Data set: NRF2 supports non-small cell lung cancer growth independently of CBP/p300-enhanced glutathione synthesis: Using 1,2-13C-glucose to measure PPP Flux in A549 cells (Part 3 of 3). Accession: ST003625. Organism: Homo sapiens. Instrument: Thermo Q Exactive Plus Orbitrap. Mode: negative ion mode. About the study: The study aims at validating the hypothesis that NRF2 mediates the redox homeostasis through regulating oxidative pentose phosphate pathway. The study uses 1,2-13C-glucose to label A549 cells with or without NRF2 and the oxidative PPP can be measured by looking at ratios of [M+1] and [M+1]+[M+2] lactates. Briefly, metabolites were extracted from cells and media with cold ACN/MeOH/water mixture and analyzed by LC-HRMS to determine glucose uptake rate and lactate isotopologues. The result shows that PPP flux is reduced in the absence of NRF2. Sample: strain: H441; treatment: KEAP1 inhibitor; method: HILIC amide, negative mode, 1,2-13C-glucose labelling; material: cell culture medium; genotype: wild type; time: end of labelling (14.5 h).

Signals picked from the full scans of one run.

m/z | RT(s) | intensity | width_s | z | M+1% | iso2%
119.016 | 184 | 1.3e6 | 3 | - | - | -
99.924 | 184 | 1.3e5 | 2 | - | - | -
203.990 | 184 | 1.2e5 | 1 | - | - | -
144.922 | 184 | 7.6e4 | 15 | - | - | -
116.923 | 184 | 7.3e4 | 4 | - | - | -
125.899 | 184 | 1.3e5 | 3 | - | - | -
162.939 | 184 | 7.7e4 | 6 | - | - | -
144.066 | 184 | 1.5e5 | 3 | - | - | -
135.970 | 185 | 6.3e5 | 39 | - | - | -
200.023 | 185 | 1.2e5 | 54 | - | - | -
121.040 | 186 | 2.1e5 | 3 | - | - | -
118.932 | 186 | 8.1e4 | 10 | - | - | -
102.018 | 186 | 8.5e4 | 6 | - | - | -
123.901 | 186 | 4.1e5 | 3 | - | - | -
243.062 | 186 | 2.1e5 | 3 | - | - | -
117.927 | 186 | 1.1e6 | 5 | - | - | -
192.911 | 187 | 2.1e5 | 36 | - | - | -
341.084 | 187 | 9.6e4 | 3 | - | - | -
151.060 | 187 | 1.1e5 | 3 | - | - | -
88.003 | 187 | 2.3e5 | 2 | - | - | -
100.932 | 187 | 2.5e5 | 3 | - | - | -
248.956 | 187 | 1.2e5 | 6 | - | - | -
136.990 | 188 | 2.4e5 | 50 | - | - | -
201.113 | 188 | 1.5e5 | 2 | - | - | -
146.045 | 188 | 8.9e4 | 2 | - | - | -
178.842 | 188 | 7.2e4 | 3 | - | - | -
116.969 | 188 | 8.0e4 | 7 | - | - | -
283.078 | 188 | 8.8e4 | 3 | - | - | -
165.005 | 188 | 7.8e4 | 1 | - | - | -
141.070 | 188 | 7.3e4 | 4 | - | - | -
119.024 | 188 | 7.2e4 | 20 | - | - | -
117.927 | 189 | 1.2e6 | 3 | - | - | -
164.071 | 189 | 8.0e5 | 6 | 1 | 11 | -
139.025 | 189 | 1.5e5 | 2 | - | - | -
148.906 | 189 | 9.6e4 | 24 | - | - | -
116.886 | 189 | 8.2e4 | 16 | - | - | -
137.026 | 189 | 7.4e4 | 6 | - | - | -
171.065 | 189 | 4.7e5 | 2 | - | - | -
128.034 | 189 | 2.2e5 | 4 | - | - | -
99.925 | 189 | 1.4e5 | 7 | - | - | -
200.986 | 189 | 9.6e4 | 2 | - | - | -
116.969 | 189 | 9.4e4 | 8 | - | - | -
152.046 | 189 | 8.0e4 | 9 | - | - | -
125.899 | 190 | 1.5e5 | 6 | - | - | -
96.969 | 190 | 1.1e5 | 9 | - | - | -
187.097 | 190 | 1.8e5 | 4 | - | - | -
212.090 | 191 | 1.6e5 | 5 | - | - | -
129.018 | 191 | 1.0e5 | 5 | - | - | -
127.025 | 191 | 9.2e4 | 5 | - | - | -
116.933 | 191 | 2.3e5 | 2 | - | - | -
304.052 | 191 | 7.4e4 | 3 | - | - | -
200.056 | 191 | 1.1e5 | 2 | - | - | -
87.019 | 191 | 7.9e4 | 13 | - | - | -
125.899 | 192 | 1.6e5 | 3 | - | - | -
116.887 | 192 | 7.5e4 | 2 | - | - | -
211.931 | 192 | 7.0e4 | 13 | - | - | -
173.045 | 192 | 1.3e5 | 4 | - | - | -
116.933 | 193 | 2.2e5 | 2 | - | - | -
116.971 | 193 | 1.1e5 | 3 | - | - | -
193.014 | 193 | 7.6e4 | 2 | - | - | -
248.956 | 193 | 1.0e5 | 1 | - | - | -
92.033 | 194 | 1.1e5 | 5 | - | - | -
117.927 | 194 | 1.1e6 | 2 | - | - | -
125.899 | 194 | 2.2e5 | 1 | - | - | -
121.040 | 194 | 3.0e5 | 4 | - | - | -
249.101 | 194 | 2.2e5 | 6 | - | - | -
116.933 | 194 | 2.2e5 | 2 | - | - | -
99.924 | 194 | 1.4e5 | 3 | - | - | -
141.070 | 194 | 8.4e4 | 6 | - | - | -
404.078 | 195 | 1.6e5 | 3 | - | - | -
116.923 | 195 | 7.4e4 | 3 | - | - | -
201.535 | 195 | 1.6e5 | 3 | - | - | -
243.055 | 195 | 1.7e5 | 6 | - | - | -
125.899 | 195 | 1.7e5 | 1 | - | - | -
210.038 | 195 | 7.8e4 | 4 | - | - | -
302.001 | 196 | 1.6e5 | 2 | - | - | -
227.960 | 196 | 7.9e4 | 3 | - | - | -
217.029 | 196 | 6.4e5 | 7 | 1 | 10 | -
249.097 | 196 | 1.8e5 | 2 | - | - | -
217.011 | 196 | 1.3e5 | 2 | - | - | -
192.883 | 196 | 1.3e5 | 62 | - | - | -
308.099 | 196 | 1.2e5 | 3 | - | - | -
123.901 | 196 | 5.2e5 | 11 | - | - | -
461.099 | 196 | 7.3e4 | 2 | - | - | -
115.039 | 196 | 5.5e5 | 45 | 1 | 6 | -
179.055 | 196 | 5.3e5 | 6 | - | - | -
125.899 | 196 | 1.5e5 | 1 | - | - | -
85.028 | 196 | 1.3e5 | 11 | - | - | -
121.040 | 197 | 2.6e5 | 2 | - | - | -
269.088 | 197 | 7.8e4 | 7 | - | - | -
89.940 | 197 | 7.4e4 | 21 | - | - | -
248.847 | 197 | 2.2e5 | 5 | - | - | -
113.023 | 197 | 2.1e5 | 8 | - | - | -
161.045 | 197 | 1.4e5 | 7 | - | - | -
288.077 | 197 | 1.2e5 | 4 | - | - | -
143.034 | 197 | 1.1e5 | 8 | - | - | -
125.899 | 198 | 2.2e5 | 2 | - | - | -
216.036 | 198 | 1.5e5 | 5 | - | - | -
187.009 | 198 | 1.3e5 | 26 | - | - | -
313.931 | 198 | 9.3e5 | 39 | - | - | -
116.933 | 198 | 2.3e5 | 4 | - | - | -
131.034 | 198 | 7.3e5 | 2 | 1 | 5 | -
310.902 | 198 | 1.3e5 | 3 | - | - | -
216.900 | 198 | 7.5e4 | 8 | - | - | -
315.928 | 198 | 1.2e5 | 16 | - | - | -
95.951 | 199 | 3.7e5 | 75 | - | - | -
355.978 | 199 | 1.2e5 | 16 | - | - | -
102.055 | 199 | 7.3e4 | 12 | - | - | -
121.040 | 200 | 3.5e5 | 1 | - | - | -
200.986 | 200 | 1.2e5 | 2 | - | - | -
171.065 | 200 | 4.3e5 | 7 | - | - | -
360.977 | 200 | 8.1e4 | 13 | - | - | -
249.102 | 200 | 2.3e5 | 3 | - | - | -
127.075 | 200 | 1.3e5 | 4 | - | - | -
103.002 | 200 | 1.1e5 | 6 | - | - | -
203.990 | 200 | 9.8e4 | 15 | - | - | -
217.107 | 200 | 9.6e4 | 3 | - | - | -
233.978 | 200 | 7.8e4 | 10 | - | - | -
117.927 | 200 | 1.1e6 | 1 | - | - | -
116.971 | 200 | 9.0e4 | 3 | - | - | -
116.923 | 200 | 7.1e4 | 5 | - | - | -
112.954 | 201 | 3.4e5 | 58 | - | - | -
248.844 | 201 | 1.7e5 | 2 | - | - | -
339.327 | 202 | 1.0e5 | 2 | - | - | -
346.552 | 202 | 9.2e4 | 5 | - | - | -
116.933 | 202 | 2.4e5 | 3 | - | - | -
350.861 | 202 | 1.3e5 | 12 | - | - | -
295.920 | 202 | 9.6e4 | 13 | - | - | -
248.849 | 202 | 1.6e5 | 3 | - | - | -
449.063 | 202 | 7.4e4 | 8 | - | - | -
121.040 | 202 | 6.0e5 | 3 | - | - | -
196.903 | 202 | 1.9e5 | 11 | - | - | -
237.950 | 202 | 1.7e5 | 20 | - | - | -
331.033 | 203 | 7.3e4 | 12 | - | - | -
125.899 | 203 | 2.0e5 | 6 | - | - | -
170.990 | 203 | 1.2e5 | 2 | - | - | -
117.927 | 203 | 1.2e6 | 5 | - | - | -
298.060 | 203 | 7.2e4 | 4 | - | - | -
62.003 | 203 | 2.3e5 | 11 | - | - | -
249.100 | 203 | 2.1e5 | 6 | - | - | -
141.010 | 203 | 1.3e5 | 17 | - | - | -
116.968 | 203 | 8.1e4 | 12 | - | - | -
116.923 | 203 | 7.2e4 | 3 | - | - | -
116.930 | 204 | 2.1e5 | 2 | - | - | -
217.011 | 204 | 1.7e5 | 13 | - | - | -
312.023 | 204 | 1.2e5 | 9 | - | - | -
274.881 | 204 | 8.6e4 | 7 | - | - | -
187.097 | 204 | 5.9e5 | 3 | 1 | 10 | -
137.035 | 204 | 2.5e5 | 15 | - | - | -
391.908 | 204 | 1.4e5 | 20 | - | - | -
216.992 | 204 | 1.0e5 | 10 | - | - | -
179.037 | 204 | 1.2e6 | 37 | - | - | -
224.027 | 204 | 1.7e5 | 4 | - | - | -
272.883 | 205 | 7.2e5 | 38 | - | - | -
433.068 | 205 | 3.0e5 | 7 | - | - | -
141.010 | 205 | 1.5e5 | 4 | - | - | -
374.992 | 205 | 3.8e5 | 52 | 1 | 12 | -
148.043 | 205 | 2.4e5 | 4 | - | - | -
118.029 | 205 | 2.0e5 | 62 | - | - | -
126.055 | 205 | 7.5e4 | 22 | - | - | -
155.946 | 205 | 7.2e4 | 13 | - | - | -
121.040 | 206 | 8.2e5 | 4 | - | - | -
61.971 | 206 | 2.3e5 | 3 | - | - | -
248.844 | 206 | 2.0e5 | 4 | - | - | -
60.001 | 206 | 1.7e5 | 4 | - | - | -
140.961 | 206 | 1.4e5 | 3 | - | - | -
408.068 | 206 | 1.1e5 | 7 | 2 | 82 | -
116.886 | 206 | 7.6e4 | 4 | - | - | -
311.020 | 206 | 6.0e5 | 11 | - | - | -
125.899 | 206 | 2.2e5 | 4 | - | - | -
116.034 | 206 | 1.7e5 | 7 | - | - | -
216.994 | 206 | 8.6e4 | 2 | - | - | -
434.071 | 206 | 7.3e4 | 8 | - | - | -
251.074 | 206 | 7.5e4 | 8 | - | - | -
141.070 | 206 | 1.5e5 | 8 | - | - | -
217.105 | 206 | 8.7e4 | 7 | - | - | -
183.102 | 206 | 7.2e4 | 7 | - | - | -
314.930 | 207 | 2.5e5 | 33 | - | - | -
273.883 | 207 | 1.9e5 | 16 | - | - | -
147.962 | 207 | 8.5e4 | 7 | - | - | -
267.233 | 207 | 7.4e4 | 2 | - | - | -
203.022 | 207 | 2.2e5 | 47 | - | - | -
217.013 | 207 | 7.8e4 | 13 | - | - | -
216.901 | 207 | 7.1e4 | 1 | - | - | -
124.006 | 208 | 1.4e5 | 2 | - | - | -
292.891 | 208 | 9.7e4 | 13 | - | - | -
216.991 | 208 | 9.4e4 | 2 | - | - | -
146.024 | 208 | 7.5e4 | 8 | - | - | -
121.040 | 208 | 6.5e5 | 3 | - | - | -
124.983 | 208 | 1.1e5 | 14 | - | - | -
347.545 | 208 | 1.1e5 | 11 | - | - | -
216.900 | 208 | 9.5e4 | 9 | - | - | -
248.848 | 209 | 2.0e5 | 5 | - | - | -
279.000 | 209 | 8.0e4 | 5 | - | - | -
346.552 | 209 | 7.5e4 | 8 | - | - | -
117.927 | 209 | 1.2e6 | 9 | - | - | -
140.962 | 209 | 1.8e5 | 3 | - | - | -
284.990 | 209 | 1.7e5 | 23 | - | - | -
216.030 | 209 | 2.9e5 | 10 | 2 | 37 | -
137.009 | 209 | 7.1e4 | 12 | - | - | -
125.899 | 209 | 2.6e5 | 3 | - | - | -
168.981 | 210 | 7.6e4 | 4 | - | - | -
347.044 | 210 | 2.0e5 | 8 | - | - | -
456.995 | 210 | 1.2e5 | 29 | - | - | -
116.933 | 210 | 2.6e5 | 8 | - | - | -
249.102 | 210 | 1.6e5 | 3 | - | - | -
244.068 | 210 | 1.2e5 | 3 | - | - | -
219.043 | 210 | 1.0e5 | 1 | - | - | -
244.066 | 210 | 9.1e4 | 4 | - | - | -
112.998 | 210 | 8.3e4 | 16 | - | - | -
217.108 | 210 | 8.6e4 | 3 | - | - | -
263.985 | 210 | 8.5e4 | 7 | - | - | -
246.062 | 211 | 1.8e5 | 7 | - | - | -
141.029 | 211 | 8.9e4 | 12 | - | - | -
217.048 | 211 | 1.5e5 | 3 | - | - | -
181.071 | 211 | 4.1e5 | 4 | - | - | -
221.070 | 211 | 1.5e5 | 6 | - | - | -
271.094 | 211 | 1.4e5 | 6 | - | - | -
127.896 | 211 | 1.3e5 | 16 | - | - | -
114.018 | 211 | 1.3e5 | 8 | - | - | -
199.987 | 211 | 9.7e4 | 5 | - | - | -
116.071 | 212 | 1.1e6 | 6 | 1 | 6 | -
167.877 | 212 | 4.9e5 | 117 | - | - | -
140.961 | 212 | 1.6e5 | 2 | - | - | -
248.843 | 212 | 1.6e5 | 2 | - | - | -
291.007 | 212 | 7.2e4 | 19 | - | - | -
123.901 | 212 | 7.1e5 | 23 | - | - | -
125.899 | 212 | 2.4e5 | 3 | - | - | -
116.024 | 212 | 1.6e5 | 16 | - | - | -
145.041 | 213 | 6.4e5 | 4 | - | - | -
141.010 | 213 | 1.9e5 | 9 | - | - | -
298.142 | 213 | 1.2e5 | 4 | - | - | -
395.049 | 213 | 7.6e4 | 6 | - | - | -
141.070 | 213 | 2.2e5 | 5 | - | - | -
114.027 | 213 | 1.4e5 | 6 | - | - | -
239.077 | 213 | 1.0e5 | 6 | - | - | -
359.015 | 213 | 9.8e4 | 14 | - | - | -
243.055 | 213 | 9.5e4 | 5 | - | - | -
300.996 | 213 | 9.0e4 | 5 | - | - | -
215.032 | 213 | 6.3e5 | 6 | - | - | -
280.988 | 213 | 3.0e5 | 7 | - | - | -
182.065 | 213 | 2.7e5 | 6 | - | - | -
227.068 | 213 | 2.0e5 | 5 | - | - | -
63.991 | 213 | 1.8e5 | 39 | - | - | -
161.045 | 213 | 1.5e5 | 6 | - | - | -
72.016 | 213 | 9.4e4 | 4 | - | - | -
187.103 | 213 | 9.2e4 | 5 | - | - | -
169.877 | 214 | 4.6e5 | 107 | - | - | -
224.068 | 214 | 2.6e5 | 6 | - | - | -
113.023 | 214 | 2.3e5 | 6 | - | - | -
140.962 | 214 | 2.2e5 | 3 | - | - | -
97.019 | 214 | 1.5e5 | 6 | - | - | -
241.084 | 214 | 1.3e6 | 6 | 1 | 9 | -
145.041 | 214 | 8.3e5 | 3 | 1 | 8 | -
101.023 | 214 | 8.0e5 | 7 | 1 | 14 | -
114.055 | 214 | 7.5e5 | 4 | 1 | 9 | -
242.052 | 214 | 7.1e5 | 6 | - | - | -
103.030 | 214 | 4.6e5 | 6 | - | - | -
125.899 | 214 | 2.6e5 | 3 | - | - | -
150.048 | 214 | 1.3e5 | 6 | - | - | -
143.034 | 214 | 1.2e5 | 6 | - | - | -
71.013 | 214 | 6.8e5 | 6 | - | - | -
115.039 | 214 | 6.3e5 | 51 | 1 | 17 | -
73.019 | 214 | 6.2e5 | 6 | - | - | -
179.055 | 214 | 5.4e5 | 6 | 1 | 14 | -
87.007 | 214 | 3.0e5 | 9 | - | - | -
133.041 | 214 | 2.7e5 | 6 | - | - | -
189.050 | 214 | 1.7e5 | 3 | - | - | -
86.032 | 214 | 1.5e5 | 3 | - | - | -
127.030 | 214 | 1.4e5 | 4 | - | - | -
371.119 | 214 | 1.3e5 | 2 | - | - | -
255.063 | 214 | 1.0e5 | 2 | - | - | -
167.082 | 214 | 9.8e4 | 7 | - | - | -
121.041 | 214 | 3.7e5 | 3 | - | - | -
246.121 | 214 | 2.2e5 | 6 | - | - | -
248.089 | 214 | 1.6e5 | 6 | - | - | -
132.037 | 214 | 1.5e5 | 3 | - | - | -
62.984 | 214 | 1.5e5 | 8 | - | - | -
183.066 | 214 | 1.3e5 | 2 | - | - | -
223.073 | 214 | 1.0e5 | 7 | - | - | -
151.051 | 214 | 1.0e5 | 6 | - | - | -
104.042 | 214 | 7.3e4 | 3 | - | - | -
105.018 | 215 | 1.7e5 | 19 | - | - | -
157.993 | 215 | 8.0e4 | 14 | - | - | -
283.228 | 215 | 7.4e4 | 7 | - | - | -
186.099 | 215 | 8.5e5 | 6 | - | - | -
124.065 | 215 | 2.8e5 | 6 | - | - | -
87.035 | 215 | 1.1e5 | 4 | - | - | -
92.042 | 215 | 1.1e5 | 7 | - | - | -
240.100 | 215 | 1.0e5 | 4 | - | - | -
222.076 | 215 | 1.1e6 | 7 | 1 | 8 | 37
185.093 | 215 | 2.0e5 | 6 | - | - | -
117.048 | 215 | 1.6e5 | 6 | - | - | -
93.048 | 215 | 9.8e4 | 6 | - | - | -
217.107 | 215 | 9.8e4 | 5 | - | - | -
128.003 | 216 | 1.1e5 | 22 | - | - | -
366.993 | 216 | 8.1e4 | 15 | - | - | -
95.979 | 216 | 1.2e5 | 2 | - | - | -
286.025 | 216 | 7.5e4 | 2 | - | - | -
405.081 | 216 | 7.2e4 | 6 | - | - | -
218.006 | 216 | 1.0e6 | 68 | - | - | -
61.019 | 216 | 2.7e5 | 3 | - | - | -
141.020 | 216 | 2.6e5 | 36 | - | - | -
147.946 | 217 | 2.6e5 | 25 | - | - | -
60.019 | 217 | 2.5e5 | 3 | - | - | -
300.010 | 217 | 1.3e5 | 4 | - | - | -
179.539 | 217 | 1.3e5 | 5 | - | - | -
157.544 | 217 | 1.0e5 | 7 | - | - | -
159.938 | 217 | 2.3e5 | 27 | - | - | -
140.961 | 217 | 2.0e5 | 2 | - | - | -
202.025 | 217 | 1.9e5 | 27 | - | - | -
248.843 | 217 | 1.6e5 | 2 | - | - | -
202.036 | 217 | 1.3e5 | 4 | - | - | -
169.874 | 217 | 1.3e5 | 40 | - | - | -
125.899 | 217 | 2.5e5 | 2 | - | - | -
391.908 | 217 | 1.2e5 | 14 | - | - | -
233.924 | 217 | 1.0e5 | 10 | - | - | -
288.909 | 217 | 9.6e4 | 3 | - | - | -
141.010 | 218 | 2.5e5 | 7 | - | - | -
294.982 | 218 | 8.1e4 | 11 | - | - | -
279.000 | 218 | 7.6e4 | 4 | - | - | -
118.926 | 218 | 3.2e5 | 61 | - | - | -
286.912 | 218 | 1.6e5 | 17 | - | - | -
256.961 | 218 | 1.6e5 | 8 | - | - | -
111.019 | 218 | 1.4e5 | 57 | - | - | -
218.999 | 218 | 1.2e5 | 32 | - | - | -
469.160 | 218 | 7.2e4 | 3 | - | - | -
342.062 | 218 | 5.7e5 | 6 | - | - | -
201.534 | 218 | 4.2e5 | 5 | - | - | -
116.933 | 218 | 3.0e5 | 2 | - | - | -
141.070 | 218 | 2.6e5 | 6 | - | - | -
173.081 | 218 | 2.6e5 | 5 | - | - | -
148.969 | 218 | 1.7e5 | 10 | - | - | -
209.004 | 218 | 1.1e5 | 6 | - | - | -
292.892 | 218 | 9.0e4 | 14 | - | - | -
404.078 | 218 | 2.6e5 | 6 | - | - | -
248.985 | 218 | 2.4e5 | 12 | - | - | -
432.084 | 218 | 1.6e5 | 9 | - | - | -
121.943 | 218 | 8.0e4 | 4 | - | - | -
392.908 | 218 | 7.3e4 | 3 | - | - | -
171.065 | 219 | 5.3e5 | 3 | - | - | -
119.946 | 219 | 1.8e5 | 15 | - | - | -
156.944 | 219 | 1.4e5 | 29 | - | - | -
193.014 | 219 | 1.1e5 | 10 | - | - | -
116.971 | 219 | 9.3e4 | 3 | - | - | -
184.009 | 219 | 2.0e5 | 31 | - | - | -
327.057 | 219 | 1.5e5 | 15 | - | - | -
153.000 | 219 | 8.2e4 | 3 | - | - | -
145.086 | 219 | 8.0e4 | 12 | - | - | -
116.923 | 219 | 7.7e4 | 4 | - | - | -
61.032 | 219 | 7.4e4 | 6 | - | - | -
117.927 | 219 | 1.2e6 | 3 | - | - | -
116.933 | 219 | 2.6e5 | 1 | - | - | -
125.899 | 219 | 2.3e5 | 3 | - | - | -
98.023 | 219 | 2.3e5 | 20 | - | - | -
121.039 | 219 | 1.2e5 | 1 | - | - | -
343.065 | 219 | 1.2e5 | 6 | - | - | -
141.023 | 219 | 1.1e5 | 32 | - | - | -
248.990 | 219 | 1.0e5 | 8 | - | - | -
370.869 | 219 | 7.6e4 | 4 | - | - | -
174.961 | 219 | 1.1e5 | 12 | - | - | -
160.934 | 219 | 1.0e5 | 9 | - | - | -
147.962 | 219 | 9.8e4 | 13 | - | - | -
122.024 | 219 | 9.4e4 | 6 | - | - | -
140.963 | 220 | 2.4e5 | 2 | - | - | -
248.849 | 220 | 1.9e5 | 2 | - | - | -
170.045 | 220 | 8.2e4 | 11 | - | - | -
434.052 | 220 | 8.9e4 | 3 | - | - | -
147.022 | 220 | 7.2e4 | 12 | - | - | -
135.970 | 220 | 4.9e5 | 41 | - | - | -
248.986 | 220 | 2.6e5 | 11 | - | - | -
249.100 | 220 | 2.0e5 | 16 | - | - | -
171.873 | 220 | 1.7e5 | 60 | - | - | -
121.039 | 220 | 1.1e5 | 3 | - | - | -
217.106 | 220 | 8.6e4 | 14 | - | - | -
117.018 | 221 | 9.2e5 | 12 | - | - | -
116.933 | 221 | 2.8e5 | 1 | - | - | -
143.990 | 221 | 2.4e5 | 16 | - | - | -
241.181 | 221 | 9.5e4 | 22 | - | - | -
446.100 | 221 | 9.4e4 | 6 | - | - | -
157.050 | 221 | 1.5e5 | 14 | - | - | -
232.924 | 222 | 5.4e5 | 20 | - | - | -
283.029 | 222 | 1.2e5 | 13 | - | - | -
141.010 | 222 | 2.6e5 | 11 | - | - | -
216.992 | 222 | 1.1e5 | 9 | - | - | -
125.899 | 222 | 2.1e5 | 5 | - | - | -
284.056 | 222 | 1.7e5 | 5 | - | - | -
116.923 | 222 | 8.0e4 | 3 | - | - | -
141.070 | 223 | 2.5e5 | 14 | - | - | -
217.011 | 223 | 1.9e5 | 4 | - | - | -
162.939 | 223 | 9.8e4 | 11 | - | - | -
122.023 | 223 | 8.7e4 | 2 | - | - | -
255.196 | 223 | 8.3e4 | 9 | - | - | -
102.055 | 223 | 9.6e4 | 7 | - | - | -
99.007 | 223 | 9.6e4 | 3 | - | - | -
234.921 | 223 | 7.3e4 | 14 | - | - | -
117.927 | 223 | 1.2e6 | 1 | - | - | -
60.019 | 223 | 2.1e5 | 1 | - | - | -
363.057 | 224 | 1.6e5 | 5 | - | - | -
233.978 | 224 | 1.3e5 | 7 | - | - | -
